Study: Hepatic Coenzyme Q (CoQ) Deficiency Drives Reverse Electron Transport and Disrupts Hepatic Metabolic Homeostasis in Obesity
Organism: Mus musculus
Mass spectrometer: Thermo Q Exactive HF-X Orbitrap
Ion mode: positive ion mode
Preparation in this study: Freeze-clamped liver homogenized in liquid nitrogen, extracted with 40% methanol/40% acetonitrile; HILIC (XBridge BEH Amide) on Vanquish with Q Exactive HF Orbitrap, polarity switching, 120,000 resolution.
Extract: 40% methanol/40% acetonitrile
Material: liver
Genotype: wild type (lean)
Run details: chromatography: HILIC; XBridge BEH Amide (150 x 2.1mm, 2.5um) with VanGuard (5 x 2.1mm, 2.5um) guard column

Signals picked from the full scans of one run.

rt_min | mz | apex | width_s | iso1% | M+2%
1.20 | 830.570 | 4.6e6 | 5 | 54 | -
1.20 | 828.552 | 1.6e6 | 5 | 64 | -
1.20 | 854.570 | 1.2e6 | 5 | 53 | 28
1.20 | 613.352 | 6.6e5 | 3 | - | -
1.20 | 235.090 | 4.2e5 | 3 | - | -
1.20 | 788.523 | 3.0e5 | 7 | 63 | -
1.20 | 818.569 | 2.7e5 | 6 | 65 | -
1.20 | 277.101 | 2.4e5 | 3 | - | -
1.22 | 238.099 | 2.4e8 | 14 | 14 | 34
1.22 | 806.570 | 8.5e7 | 6 | 51 | 14
1.22 | 780.554 | 9.8e6 | 6 | 48 | -
1.22 | 834.601 | 9.4e6 | 8 | 56 | 16
1.22 | 832.585 | 9.2e6 | 5 | 50 | -
1.22 | 804.554 | 3.5e6 | 5 | 54 | -
1.22 | 179.062 | 2.4e6 | 5 | 16 | 36
1.22 | 790.539 | 2.1e6 | 8 | 49 | -
1.22 | 220.089 | 2.0e6 | 8 | - | -
1.22 | 262.078 | 6.7e5 | 26 | - | -
1.22 | 820.585 | 6.7e5 | 7 | 56 | 12
1.22 | 778.538 | 6.5e5 | 6 | 70 | -
1.22 | 222.086 | 5.6e5 | 12 | 20 | -
1.22 | 762.507 | 4.7e5 | 6 | 33 | -
1.22 | 241.094 | 3.4e5 | 12 | - | -
1.22 | 822.565 | 3.0e5 | 5 | - | -
1.22 | 838.559 | 2.9e5 | 5 | 64 | -
1.22 | 794.568 | 2.8e5 | 6 | 48 | -
1.22 | 165.010 | 2.6e5 | 7 | - | -
1.22 | 860.617 | 2.2e5 | 6 | 58 | -
1.24 | 782.570 | 5.1e7 | 7 | 47 | -
1.24 | 756.554 | 1.0e7 | 6 | 44 | -
1.24 | 764.523 | 6.2e6 | 9 | 48 | 17
1.24 | 790.559 | 8.2e5 | 8 | 53 | -
1.24 | 754.539 | 5.7e5 | 6 | 68 | -
1.24 | 774.565 | 5.0e5 | 5 | 52 | -
1.24 | 796.586 | 4.7e5 | 7 | 66 | -
1.24 | 770.569 | 4.3e5 | 7 | 64 | -
1.24 | 738.508 | 3.9e5 | 7 | 51 | -
1.24 | 189.047 | 3.0e5 | 16 | - | -
1.24 | 794.606 | 3.0e5 | 8 | 42 | -
1.24 | 773.552 | 2.5e5 | 4 | - | -
1.24 | 814.559 | 2.4e5 | 5 | - | -
1.26 | 758.570 | 1.1e8 | 7 | 46 | 16
1.26 | 784.586 | 1.3e7 | 7 | 49 | -
1.26 | 810.601 | 1.1e7 | 8 | 52 | 14
1.26 | 207.057 | 6.7e6 | 16 | 15 | 31
1.26 | 125.016 | 5.9e6 | 14 | 8 | 32
1.26 | 732.554 | 2.2e6 | 6 | 43 | -
1.26 | 744.555 | 9.6e5 | 8 | 39 | -
1.26 | 730.539 | 8.9e5 | 7 | 37 | -
1.26 | 184.073 | 6.8e5 | 8 | - | -
1.26 | 163.031 | 4.1e5 | 8 | - | -
1.26 | 800.581 | 2.4e5 | 5 | - | -
1.28 | 786.601 | 1.8e7 | 15 | 46 | 11
1.28 | 224.084 | 1.8e7 | 15 | - | -
1.28 | 226.081 | 5.5e6 | 16 | 11 | -
1.28 | 740.523 | 1.6e6 | 12 | 38 | -
1.28 | 734.571 | 1.4e6 | 19 | 42 | 12
1.28 | 792.555 | 1.1e6 | 23 | 58 | -
1.28 | 772.586 | 1.0e6 | 6 | 45 | -
1.28 | 716.523 | 8.4e5 | 16 | 54 | 11
1.28 | 742.540 | 5.5e5 | 7 | 50 | -
1.28 | 746.571 | 4.2e5 | 5 | 30 | -
1.28 | 152.026 | 2.8e5 | 12 | - | -
1.30 | 238.033 | 5.8e5 | 17 | - | -
1.32 | 221.111 | 1.1e8 | 14 | 13 | 5
1.32 | 222.111 | 9.3e5 | 14 | - | -
1.32 | 518.322 | 6.5e5 | 4 | - | -
1.32 | 704.578 | 5.8e5 | 4 | - | -
1.32 | 104.107 | 2.8e5 | 5 | - | -
1.34 | 180.979 | 2.1e6 | 5 | 5 | -
1.34 | 344.228 | 9.8e5 | 16 | 18 | -
1.34 | 256.965 | 8.3e5 | 12 | - | -
1.34 | 254.094 | 7.6e5 | 23 | 17 | -
1.34 | 165.051 | 6.6e5 | 15 | - | -
1.34 | 240.079 | 6.5e5 | 36 | - | -
1.34 | 124.025 | 3.9e5 | 11 | 12 | -
1.34 | 143.995 | 3.8e5 | 16 | - | -
1.34 | 398.762 | 2.9e5 | 19 | 51 | -
1.34 | 158.973 | 2.6e5 | 20 | - | -
1.34 | 978.674 | 2.5e5 | 10 | 65 | 23
1.34 | 505.134 | 2.5e5 | 15 | - | -
1.34 | 199.039 | 2.4e5 | 16 | - | -
1.34 | 393.209 | 2.2e5 | 7 | - | -
1.34 | 441.214 | 2.2e5 | 11 | - | -
1.36 | 140.002 | 1.8e7 | 16 | 5 | 1
1.36 | 181.029 | 7.2e6 | 16 | 5 | 1
1.36 | 98.976 | 2.7e6 | 16 | - | -
1.36 | 200.023 | 2.6e6 | 15 | 8 | -
1.36 | 261.131 | 2.0e6 | 23 | 11 | -
1.36 | 260.081 | 1.9e6 | 26 | 13 | -
1.36 | 158.013 | 1.6e6 | 16 | 4 | -
1.36 | 305.157 | 1.4e6 | 16 | 12 | -
1.36 | 297.991 | 1.0e6 | 11 | 10 | -
1.36 | 349.183 | 6.4e5 | 12 | - | -
1.36 | 338.968 | 5.6e5 | 14 | - | -
1.36 | 256.175 | 5.2e5 | 27 | - | -
1.36 | 327.201 | 3.6e5 | 15 | - | -
1.36 | 222.005 | 3.3e5 | 23 | - | -
1.36 | 255.981 | 3.1e5 | 10 | - | -
1.36 | 199.001 | 3.0e5 | 32 | - | -
